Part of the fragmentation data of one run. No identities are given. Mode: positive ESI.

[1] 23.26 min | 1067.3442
**Major (50-100%)** 1011.5239
**Moderate (15-50%)** 955.3842
**Minor (0-15%)** 1049.0482 / 1040.3014 / 1007.7116 / 956.0992 / 907.7404 / 899.3701 / 884.4930 / 862.9064

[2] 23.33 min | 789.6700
**Major (50-100%)** 183.9870
**Moderate (15-50%)** 771.5845 / 184.9649
**Minor (0-15%)** 770.6064 / 185.9363

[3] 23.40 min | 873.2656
**Major (50-100%)** 854.5641
**Moderate (15-50%)** 855.6365 / 835.6622 / 814.6363 / 813.5645 / 710.6011
**Minor (0-15%)** 843.1304 / 812.6733 / 711.6694 / 692.6038

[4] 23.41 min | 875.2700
**Major (50-100%)** 692.5060
**Moderate (15-50%)** 816.6455 / 815.5984
**Minor (0-15%)** 857.6088 / 856.7255 / 837.7088 / 836.6565 / 835.7379 / 654.6668 / 639.3209

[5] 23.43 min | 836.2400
**Major (50-100%)** 652.6010
**Moderate (15-50%)** 776.5939 / 653.6052
**Minor (0-15%)** 777.5972 / 357.0674 / 356.0709 / 355.0697 / 221.0846 / 149.0449 / 146.9818

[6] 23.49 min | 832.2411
**Major (50-100%)** 355.0705
**Moderate (15-50%)** 415.0375 / 359.0291 / 341.0182 / 299.0621 / 285.0100 / 281.0515 / 239.0955 / 221.0846 / 149.0450

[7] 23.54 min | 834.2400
**Major (50-100%)** 357.0676 / 356.0712 / 355.0708 / 221.0840
**Moderate (15-50%)** 417.0345 / 341.0189 / 299.0620 / 281.0512 / 225.0433 / 149.0449

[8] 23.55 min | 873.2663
**Major (50-100%)** 855.5728 / 854.5583 / 813.5141
**Moderate (15-50%)** 856.5471 / 814.3831 / 812.7760 / 710.6211
**Minor (0-15%)** 838.5475 / 826.6450 / 711.5531

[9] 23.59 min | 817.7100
**Major (50-100%)** 183.9813
**Moderate (15-50%)** 799.5775 / 184.9891
**Minor (0-15%)** 801.5543 / 800.4670 / 798.4949 / 761.5140 / 757.5867 / 693.6323 / 186.0037

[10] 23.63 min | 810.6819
**Major (50-100%)** 184.0735
**Moderate (15-50%)** 751.5820 / 627.5901
**Minor (0-15%)** 750.5746 / 626.5839 / 264.2682 / 262.2536 / 185.0762 / 146.9818 / 124.9997

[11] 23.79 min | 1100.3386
**Major (50-100%)** 1051.2816
**Moderate (15-50%)** 1050.6605
**Minor (0-15%)** 1049.1967 / 829.1561 / 755.2516 / 681.2191 / 607.1729 / 355.0433 / 311.1564 / 237.1278

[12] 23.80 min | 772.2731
**Major (50-100%)** 225.0433 / 221.0847
**Moderate (15-50%)** 299.0622 / 295.1035 / 281.0516 / 239.0955 / 207.0326 / 149.0451
**Minor (0-15%)** 355.0706 / 147.0658

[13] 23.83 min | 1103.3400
**Major (50-100%)** 237.0797
**Moderate (15-50%)** 239.0762 / 238.0804
**Minor (0-15%)** 311.0972 / 240.0773 / 225.0443 / 223.0642 / 207.0692 / 163.0605 / 149.0452

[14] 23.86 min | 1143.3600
**Major (50-100%)** 1083.3201 / 823.5567 / 764.3655
**Moderate (15-50%)** 1107.4568 / 1101.6865 / 1093.9491 / 996.7243 / 965.9996 / 825.6370 / 794.6614

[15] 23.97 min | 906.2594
**Major (50-100%)** 359.0292 / 355.0706 / 341.0181 / 281.0516 / 221.0847
**Moderate (15-50%)** 429.0891 / 299.0622 / 225.0432 / 184.0736 / 149.0451

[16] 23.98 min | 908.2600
**Major (50-100%)** 359.0292 / 357.0681 / 355.0706 / 341.0181 / 281.0515 / 221.0847 / 149.0451
**Moderate (15-50%)** 356.0710 / 299.0622 / 225.0433

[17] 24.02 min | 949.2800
**Major (50-100%)** 931.5990 / 930.9267 / 921.5280 / 720.5206
**Moderate (15-50%)** 910.8022 / 902.6835 / 865.7481 / 622.6449 / 535.3745 / 467.2338

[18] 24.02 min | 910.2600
**Major (50-100%)** 361.0266 / 357.0681 / 356.0718 / 355.0707 / 343.0159 / 341.0182 / 225.0432 / 223.0811 / 221.0848 / 149.0450

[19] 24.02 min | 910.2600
**Major (50-100%)** 431.0470
**Moderate (15-50%)** 433.0540 / 432.0734 / 430.0496 / 429.0347 / 357.0669 / 356.0427 / 355.0695 / 343.0380
**Minor (0-15%)** 342.0234

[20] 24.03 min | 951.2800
**Major (50-100%)** 548.3596
**Moderate (15-50%)** 942.5867 / 933.5031 / 915.6121 / 910.7156 / 909.3809 / 892.5742 / 891.5715 / 866.7047 / 549.4611

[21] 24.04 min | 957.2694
**Major (50-100%)** 264.2688
**Minor (0-15%)** 911.6700 / 910.6657 / 632.6341 / 616.6403 / 614.6268 / 574.4604 / 282.2792 / 265.2719 / 252.2690

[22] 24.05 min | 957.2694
**Major (50-100%)** 632.5103 / 614.4955 / 264.1732
**Moderate (15-50%)** 939.6078 / 938.5883 / 910.5358 / 633.5287 / 616.5381 / 615.4949 / 574.3820

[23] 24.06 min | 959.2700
**Major (50-100%)** 941.6964 / 940.6623
**Moderate (15-50%)** 900.6094 / 899.6046 / 898.7419 / 869.5096 / 825.6906 / 823.7220 / 634.7327 / 616.6456

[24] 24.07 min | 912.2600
**Major (50-100%)** 893.5653 / 834.4914 / 357.0676 / 343.0149 / 283.0486 / 281.9644 / 221.0836 / 149.0451
**Moderate (15-50%)** 227.0390 / 223.0807

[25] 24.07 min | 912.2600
**Major (50-100%)** 894.8279 / 893.6080 / 433.0751 / 432.0743 / 431.0574 / 357.0299
**Moderate (15-50%)** 434.0449 / 359.0526 / 358.0555 / 343.0068

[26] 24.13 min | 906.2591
**Major (50-100%)** 359.0294 / 355.0704 / 341.0182 / 221.0847 / 184.0735
**Moderate (15-50%)** 429.0890 / 299.0623 / 281.0517 / 225.0432 / 149.0450

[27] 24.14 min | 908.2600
**Major (50-100%)** 359.0292 / 357.0682 / 355.0704 / 341.0176 / 281.0516 / 221.0846 / 149.0450
**Moderate (15-50%)** 356.0720 / 343.0157 / 225.0433

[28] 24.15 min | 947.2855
**Major (50-100%)** 928.6071
**Moderate (15-50%)** 937.8902 / 929.5767 / 911.6212 / 910.6343 / 888.7204 / 887.6463 / 858.5013 / 708.3021 / 680.2385

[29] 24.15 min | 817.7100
**Major (50-100%)** 184.0397
**Moderate (15-50%)** 799.6888 / 185.0335
**Minor (0-15%)** 798.7374 / 186.0601

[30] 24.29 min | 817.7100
**Major (50-100%)** 184.0144
**Moderate (15-50%)** 799.6387 / 185.0216
**Minor (0-15%)** 800.5650 / 186.0210

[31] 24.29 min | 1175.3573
**Major (50-100%)** 237.0796
**Moderate (15-50%)** 238.0816
**Minor (0-15%)** 1164.6180 / 995.7220 / 727.3575 / 311.0958 / 239.0760 / 223.0642 / 163.0600 / 149.0454

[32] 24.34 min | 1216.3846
**Major (50-100%)** 1199.7372 / 1198.6351
**Moderate (15-50%)** 1170.8297 / 1084.7942 / 1079.7804 / 953.7260 / 893.6406 / 886.7264 / 615.2668 / 465.2863

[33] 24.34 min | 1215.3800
**Major (50-100%)** 1197.8965 / 1197.0789 / 1194.9091 / 1173.0845
**Moderate (15-50%)** 1183.6744 / 1054.7761 / 879.4839 / 763.4615 / 739.4782 / 582.2280

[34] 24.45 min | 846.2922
**Major (50-100%)** 225.0433 / 221.0847
**Moderate (15-50%)** 299.0622 / 295.1036 / 281.0515 / 239.0954 / 207.0326 / 184.0736 / 149.0451
**Minor (0-15%)** 147.0659

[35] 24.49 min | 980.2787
**Major (50-100%)** 359.0291 / 355.0706 / 341.0181 / 299.0623 / 281.0516 / 225.0433 / 221.0847 / 149.0451
**Moderate (15-50%)** 415.0375 / 239.0956

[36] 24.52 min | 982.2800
**Major (50-100%)** 359.0286 / 355.0703 / 341.0182 / 299.0620 / 281.0519 / 225.0432 / 221.0847 / 149.0450
**Moderate (15-50%)** 415.0375 / 357.0688

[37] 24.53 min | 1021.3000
**Major (50-100%)** 1012.7968 / 1003.7471 / 985.2298 / 962.6537 / 961.6185 / 838.5346 / 388.0238
**Moderate (15-50%)** 1005.6579 / 719.6043 / 404.0201

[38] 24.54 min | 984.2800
**Major (50-100%)** 505.0081 / 431.0165 / 429.9886 / 428.9741 / 355.0526 / 282.9772 / 280.9564
**Moderate (15-50%)** 506.0986 / 432.0094 / 357.0003

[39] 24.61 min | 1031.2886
**Major (50-100%)** 1013.8853 / 1012.9315
**Moderate (15-50%)** 989.5983 / 988.5768 / 984.7432 / 971.8520 / 971.0261 / 839.5994 / 837.7277 / 762.5062

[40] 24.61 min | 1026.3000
**Major (50-100%)** 1008.7456 / 1007.7086 / 965.8314
**Moderate (15-50%)** 1017.1715 / 967.9662 / 892.0412 / 769.5991 / 717.4956 / 713.3307 / 465.4158

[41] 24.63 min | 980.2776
**Major (50-100%)** 359.0288 / 355.0707 / 341.0182 / 299.0621 / 281.0515 / 225.0432 / 221.0846 / 149.0450
**Moderate (15-50%)** 415.0377 / 285.0096

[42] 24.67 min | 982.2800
**Major (50-100%)** 359.0285 / 355.0711 / 341.0192 / 299.0622 / 281.0511 / 225.0434 / 221.0842 / 149.0451
**Moderate (15-50%)** 415.0378 / 343.0167

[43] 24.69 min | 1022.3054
**Major (50-100%)** 996.5753 / 964.7932
**Moderate (15-50%)** 1006.6544 / 1005.5815 / 1004.9405 / 988.4252 / 984.8705 / 963.8163 / 963.1349 / 922.7647

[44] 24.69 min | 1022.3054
**Major (50-100%)** 1004.8192 / 1003.8868
**Moderate (15-50%)** 996.5262 / 995.5991 / 980.9498 / 975.7058 / 962.2960 / 950.0420 / 889.7123 / 880.6805

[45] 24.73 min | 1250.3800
**Major (50-100%)** 1201.2296
**Moderate (15-50%)** 1200.4714
**Minor (0-15%)** 1187.1353 / 979.1436 / 978.1228 / 905.2073 / 683.1898 / 609.0549 / 607.1215 / 311.0434

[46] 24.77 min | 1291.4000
**Major (50-100%)** 1273.9547 / 1240.6764 / 1231.8872 / 1015.0663
**Moderate (15-50%)** 1274.8719 / 1272.8057 / 1238.4642 / 1233.8055 / 1230.1116 / 820.6826

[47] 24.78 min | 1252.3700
**Major (50-100%)** 1203.3783
**Moderate (15-50%)** 1202.6534
**Minor (0-15%)** 1201.4655 / 1192.0266 / 1189.2512 / 981.3410 / 980.3557 / 979.2457 / 758.1682 / 311.1508

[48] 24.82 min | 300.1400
**Major (50-100%)** 283.1599 / 282.1713 / 240.0708
**Moderate (15-50%)** 265.2343 / 258.2907 / 244.9384 / 173.0983 / 113.9532
**Minor (0-15%)** 256.2859 / 204.1049

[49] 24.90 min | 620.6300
**Major (50-100%)** 265.2722 / 264.2690
**Moderate (15-50%)** 283.2827 / 282.2796 / 266.2841 / 251.2568 / 250.2534
**Minor (0-15%)** 620.6345 / 602.6221 / 253.2726

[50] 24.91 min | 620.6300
**Major (50-100%)** 602.5639 / 601.5656 / 265.2395 / 264.2320
**Moderate (15-50%)** 589.5786 / 266.2410
**Minor (0-15%)** 590.5741 / 282.2102 / 251.2194 / 250.2191

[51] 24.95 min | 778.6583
**Major (50-100%)** 743.4744
**Minor (0-15%)** 762.4363 / 761.5102 / 760.6595 / 759.8914 / 731.4886 / 654.5446 / 646.4860

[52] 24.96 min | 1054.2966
**Major (50-100%)** 359.0288 / 356.0707 / 355.0703 / 341.0179 / 299.0622 / 281.0516 / 225.0430 / 221.0846 / 149.0449
**Moderate (15-50%)** 285.0101

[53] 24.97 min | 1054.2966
**Major (50-100%)** 355.0703 / 341.0180 / 299.0620 / 281.0514 / 225.0430 / 221.0845 / 149.0450
**Moderate (15-50%)** 415.0373 / 359.0289 / 285.0099

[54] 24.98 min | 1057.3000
**Major (50-100%)** 356.0699 / 355.0702 / 341.0178 / 299.0619 / 281.0514 / 225.0425 / 221.0845 / 149.0448
**Moderate (15-50%)** 359.0287 / 357.0685

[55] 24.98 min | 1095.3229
**Major (50-100%)** 1078.2708 / 1077.2261 / 1075.8274 / 1035.9659
**Moderate (15-50%)** 1079.6967 / 1066.9459 / 1037.1567 / 965.4445 / 902.8771 / 880.3569

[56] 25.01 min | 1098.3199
**Major (50-100%)** 1080.7208 / 1061.1993 / 1039.0430 / 1025.8219 / 866.9487 / 846.3892 / 539.3763
**Moderate (15-50%)** 1051.7838 / 926.5505 / 764.8023

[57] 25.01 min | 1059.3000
**Major (50-100%)** 357.0677 / 355.0700 / 283.0489 / 281.0513 / 225.0434 / 221.0846 / 149.0450
**Moderate (15-50%)** 343.0157 / 301.0594 / 299.0627

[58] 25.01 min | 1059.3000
**Major (50-100%)** 358.0191 / 357.0168 / 356.0020 / 354.9936 / 282.9747
**Moderate (15-50%)** 505.0712 / 432.0275 / 431.0143 / 281.9857 / 280.9930

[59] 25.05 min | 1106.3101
**Major (50-100%)** 1088.0538 / 1076.7219 / 1075.8624 / 1060.6981 / 1048.3684
**Moderate (15-50%)** 1088.9296 / 1077.7898 / 1074.7516 / 1058.8806 / 1046.2992

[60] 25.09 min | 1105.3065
**Major (50-100%)** 1087.7024 / 1086.7153 / 580.2289 / 557.7321 / 552.1217 / 521.2220 / 455.1461 / 343.0659 / 224.0754 / 133.0373

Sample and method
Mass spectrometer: LTQ Velos ETD
Run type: pooled QC
Method: LC-MS/MS lipidomics, positive mode
Study: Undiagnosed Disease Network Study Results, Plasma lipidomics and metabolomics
